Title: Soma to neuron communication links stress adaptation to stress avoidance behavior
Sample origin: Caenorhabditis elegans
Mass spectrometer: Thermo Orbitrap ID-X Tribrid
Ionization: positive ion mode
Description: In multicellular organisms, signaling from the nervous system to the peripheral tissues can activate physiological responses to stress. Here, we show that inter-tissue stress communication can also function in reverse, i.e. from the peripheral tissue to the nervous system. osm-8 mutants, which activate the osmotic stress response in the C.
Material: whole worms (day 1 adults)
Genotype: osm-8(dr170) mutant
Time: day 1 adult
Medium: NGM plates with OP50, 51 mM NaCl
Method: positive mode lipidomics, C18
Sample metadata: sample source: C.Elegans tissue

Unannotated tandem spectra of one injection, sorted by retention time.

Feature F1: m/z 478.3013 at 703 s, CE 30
88.112[1.000];97.065[0.171];59.060[0.089];160.173[0.084]

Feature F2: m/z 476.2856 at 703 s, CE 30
88.112[1.000];59.060[0.751];244.763[0.669];74.097[0.609];185.789[0.532]
69.967[0.490];86.991[0.472];328.997[0.470];71.007[0.464]

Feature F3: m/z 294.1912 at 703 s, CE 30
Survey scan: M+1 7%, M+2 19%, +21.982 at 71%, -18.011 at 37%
101.076[1.000]

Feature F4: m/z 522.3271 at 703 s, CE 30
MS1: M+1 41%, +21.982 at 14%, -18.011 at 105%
88.112[1.000];94.047[0.435];59.061[0.384];318.736[0.372];305.058[0.366]
302.232[0.365]

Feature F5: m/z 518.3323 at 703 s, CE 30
88.112[1.000];59.060[0.763];131.042[0.687];60.922[0.596];116.078[0.552]
87.987[0.536];111.985[0.533];124.909[0.526]

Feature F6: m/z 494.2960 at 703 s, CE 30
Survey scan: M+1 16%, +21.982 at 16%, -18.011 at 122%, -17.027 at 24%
325.106[1.000];374.181[0.933];144.858[0.873];282.247[0.868];159.103[0.821]
105.011[0.816]

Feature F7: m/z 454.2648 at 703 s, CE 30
128.848[1.000];183.040[0.876];167.089[0.828];268.771[0.825];75.021[0.821]
441.351[0.821];411.268[0.819];115.105[0.819];62.994[0.817];267.087[0.813]
51.030[0.805];287.965[0.796];59.060[0.796];102.091[0.794]

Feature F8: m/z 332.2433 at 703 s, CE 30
88.112[1.000];130.743[0.612];67.185[0.502];161.785[0.479];275.649[0.478]
141.800[0.461]

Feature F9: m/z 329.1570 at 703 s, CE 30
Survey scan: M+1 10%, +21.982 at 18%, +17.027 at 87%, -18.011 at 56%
163.031[1.000];170.059[0.961];125.117[0.892]

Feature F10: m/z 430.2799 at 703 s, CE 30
88.112[1.000];102.128[0.492];86.912[0.283];53.938[0.269];136.996[0.256]

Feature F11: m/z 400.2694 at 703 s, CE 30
88.112[1.000];102.128[0.652];105.596[0.344];66.446[0.280]

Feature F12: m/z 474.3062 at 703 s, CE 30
88.112[1.000];102.499[0.377];57.256[0.372];183.987[0.338];130.132[0.322]
227.468[0.318];79.326[0.309];58.474[0.307];145.723[0.302];67.324[0.301]
96.848[0.286];112.155[0.272]

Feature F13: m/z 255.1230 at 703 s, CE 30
50.955[1.000];137.401[0.988];170.206[0.931];152.963[0.874];64.292[0.850]

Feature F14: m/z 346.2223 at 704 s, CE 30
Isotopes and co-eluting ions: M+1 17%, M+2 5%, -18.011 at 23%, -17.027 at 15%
56.513[1.000];108.935[0.909];50.455[0.858];83.392[0.773];60.564[0.758]

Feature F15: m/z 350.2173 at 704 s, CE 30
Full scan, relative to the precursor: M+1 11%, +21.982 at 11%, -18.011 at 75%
97.065[1.000];345.889[0.832];177.110[0.776];337.906[0.754];182.051[0.734]
334.862[0.701]

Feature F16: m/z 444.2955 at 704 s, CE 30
88.112[1.000];275.260[0.494];104.043[0.436];190.218[0.400]

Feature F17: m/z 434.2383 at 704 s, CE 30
88.112[1.000];97.101[0.599];74.096[0.522];69.070[0.427];219.789[0.399]

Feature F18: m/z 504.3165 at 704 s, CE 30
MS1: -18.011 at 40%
88.112[1.000];144.071[0.607];195.313[0.600];67.677[0.580];105.813[0.570]
375.766[0.544];307.509[0.509]

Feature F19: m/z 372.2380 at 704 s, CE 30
88.112[1.000];111.044[0.719];162.027[0.542];137.089[0.519]

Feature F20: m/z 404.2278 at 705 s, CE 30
88.112[1.000];58.987[0.699];142.910[0.598]

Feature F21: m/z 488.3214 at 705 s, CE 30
88.112[1.000];96.365[0.660];81.227[0.641];52.422[0.630];55.521[0.625]
83.162[0.613];119.173[0.599];90.950[0.566]

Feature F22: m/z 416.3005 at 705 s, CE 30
88.112[1.000];102.127[0.288];131.078[0.282];386.355[0.273];146.940[0.269]

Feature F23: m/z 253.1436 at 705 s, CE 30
73.916[1.000];121.218[0.927];51.498[0.919]

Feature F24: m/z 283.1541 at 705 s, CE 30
154.237[1.000];53.175[0.932];202.418[0.897];139.128[0.828];157.176[0.828]
169.171[0.818];89.762[0.772];50.105[0.772];115.817[0.730]

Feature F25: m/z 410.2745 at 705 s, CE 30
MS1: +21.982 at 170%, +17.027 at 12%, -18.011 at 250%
164.302[1.000];169.884[0.916];356.505[0.772]

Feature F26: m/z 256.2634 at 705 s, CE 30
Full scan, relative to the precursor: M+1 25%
256.264[1.000];239.129[0.195];170.584[0.170];60.479[0.144];73.421[0.141]
58.808[0.131]

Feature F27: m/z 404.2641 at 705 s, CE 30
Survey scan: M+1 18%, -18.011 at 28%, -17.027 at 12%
88.112[1.000];115.344[0.472];344.475[0.443];390.985[0.441];91.853[0.430]
261.576[0.422];146.654[0.390]

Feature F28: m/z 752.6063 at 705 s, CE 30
184.073[1.000];86.096[0.027]

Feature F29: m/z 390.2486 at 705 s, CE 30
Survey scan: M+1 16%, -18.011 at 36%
149.023[1.000];88.112[0.249];71.085[0.179];57.070[0.115]

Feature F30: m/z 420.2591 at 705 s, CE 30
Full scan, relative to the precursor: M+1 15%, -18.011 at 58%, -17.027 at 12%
125.485[1.000];91.504[0.894];366.461[0.868];369.208[0.789];72.923[0.752]
78.355[0.708]

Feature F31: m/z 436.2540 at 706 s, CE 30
149.024[1.000];167.034[0.339];105.074[0.226];73.972[0.186]

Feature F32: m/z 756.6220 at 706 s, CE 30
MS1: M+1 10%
184.073[1.000];185.077[0.335];186.078[0.230];86.096[0.039];125.000[0.025]
187.081[0.025]

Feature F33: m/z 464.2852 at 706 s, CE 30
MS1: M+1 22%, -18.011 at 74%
88.112[1.000];59.599[0.712];131.609[0.652];445.490[0.644];68.614[0.636]
193.626[0.625]

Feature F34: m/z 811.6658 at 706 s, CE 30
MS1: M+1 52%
184.073[1.000];185.077[0.070];753.611[0.042];86.096[0.026]

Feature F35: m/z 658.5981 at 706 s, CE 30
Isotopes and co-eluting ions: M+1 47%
133.086[1.000];89.060[0.949];72.228[0.334];151.058[0.315];255.621[0.292]
159.246[0.292];135.775[0.273];78.705[0.262]

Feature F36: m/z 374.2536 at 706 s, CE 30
133.719[1.000];136.829[0.973];57.788[0.948];208.223[0.941];53.650[0.929]
84.409[0.909];50.321[0.885];106.027[0.874];321.575[0.839];55.693[0.799]

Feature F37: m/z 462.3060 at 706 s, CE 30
88.112[1.000];109.078[0.745];59.008[0.741];125.838[0.721]

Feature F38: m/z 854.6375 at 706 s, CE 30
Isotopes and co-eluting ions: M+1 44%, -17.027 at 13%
184.073[1.000];796.572[0.102]

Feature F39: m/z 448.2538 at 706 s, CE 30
88.112[1.000];171.892[0.474];302.979[0.318];301.131[0.315]

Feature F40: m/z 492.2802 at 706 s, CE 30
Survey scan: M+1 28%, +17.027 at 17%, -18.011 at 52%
138.911[1.000];383.093[0.908]

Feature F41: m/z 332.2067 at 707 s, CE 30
110.374[1.000];75.958[0.976];151.816[0.930]

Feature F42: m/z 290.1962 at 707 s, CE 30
169.087[1.000];227.128[0.525];155.090[0.418];122.835[0.395]

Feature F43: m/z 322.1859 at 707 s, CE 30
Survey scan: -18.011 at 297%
74.501[1.000];295.856[0.982];143.605[0.973];50.238[0.897];50.828[0.856]
76.260[0.849];63.880[0.831];197.824[0.827]

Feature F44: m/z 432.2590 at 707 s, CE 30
88.112[1.000];201.965[0.740];285.886[0.630];90.073[0.607]

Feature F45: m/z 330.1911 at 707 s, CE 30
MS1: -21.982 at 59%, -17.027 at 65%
95.129[1.000];200.512[1.000];205.027[0.997];159.376[0.957];52.207[0.896]
92.307[0.886];96.557[0.879];59.350[0.875];196.756[0.855];71.234[0.851]
79.359[0.820]

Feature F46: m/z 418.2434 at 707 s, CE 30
88.112[1.000];194.180[0.855];102.267[0.748]

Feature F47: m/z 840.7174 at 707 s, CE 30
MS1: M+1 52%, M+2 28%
184.073[1.000];120.777[0.238];127.698[0.212];91.443[0.211];237.396[0.186]
214.662[0.176]

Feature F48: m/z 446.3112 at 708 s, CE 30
179.082[1.000];130.007[0.875];323.319[0.861]

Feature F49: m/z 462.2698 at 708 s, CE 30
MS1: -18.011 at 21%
88.112[1.000];95.086[0.631];263.126[0.619];63.004[0.580]

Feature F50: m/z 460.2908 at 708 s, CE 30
159.066[1.000];383.312[0.856];95.894[0.802];281.050[0.703];174.830[0.684]

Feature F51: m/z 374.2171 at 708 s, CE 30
88.112[1.000];80.645[0.731];69.272[0.711];146.914[0.648]

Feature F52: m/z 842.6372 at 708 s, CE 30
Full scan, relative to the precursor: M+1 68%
184.073[1.000];393.357[0.186]

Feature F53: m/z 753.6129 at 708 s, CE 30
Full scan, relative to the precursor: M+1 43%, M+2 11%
184.073[1.000];86.096[0.021]

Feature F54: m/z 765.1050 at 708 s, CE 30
184.073[1.000];146.982[0.256];592.531[0.128];86.096[0.096];716.524[0.089]
570.547[0.066];511.388[0.064];185.077[0.050];593.530[0.041];464.315[0.039]
717.528[0.036];753.616[0.036];512.394[0.024]

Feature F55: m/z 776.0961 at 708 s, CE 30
146.982[1.000];592.529[0.513];716.521[0.286];570.547[0.261];86.096[0.225]
593.532[0.205];717.524[0.122];571.551[0.101];474.296[0.036];95.085[0.021]
225.220[0.021]

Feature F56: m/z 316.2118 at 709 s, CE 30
183.265[1.000];62.770[0.928];105.870[0.824];95.772[0.814]

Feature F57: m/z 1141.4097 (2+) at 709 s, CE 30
184.073[1.000];775.596[0.307];716.522[0.194];753.609[0.148];776.592[0.139]
511.391[0.135];592.527[0.127];570.548[0.072];593.535[0.068];717.525[0.065]
185.076[0.063];754.622[0.059];464.316[0.051];512.393[0.036]

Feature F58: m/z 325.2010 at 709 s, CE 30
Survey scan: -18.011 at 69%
173.822[1.000];54.463[0.922];70.201[0.818]

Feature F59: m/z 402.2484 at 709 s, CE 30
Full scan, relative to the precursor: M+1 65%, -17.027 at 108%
146.543[1.000];129.856[0.945]

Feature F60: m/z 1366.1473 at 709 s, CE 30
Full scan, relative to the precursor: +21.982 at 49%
184.074[1.000];348.221[0.429];180.353[0.417]
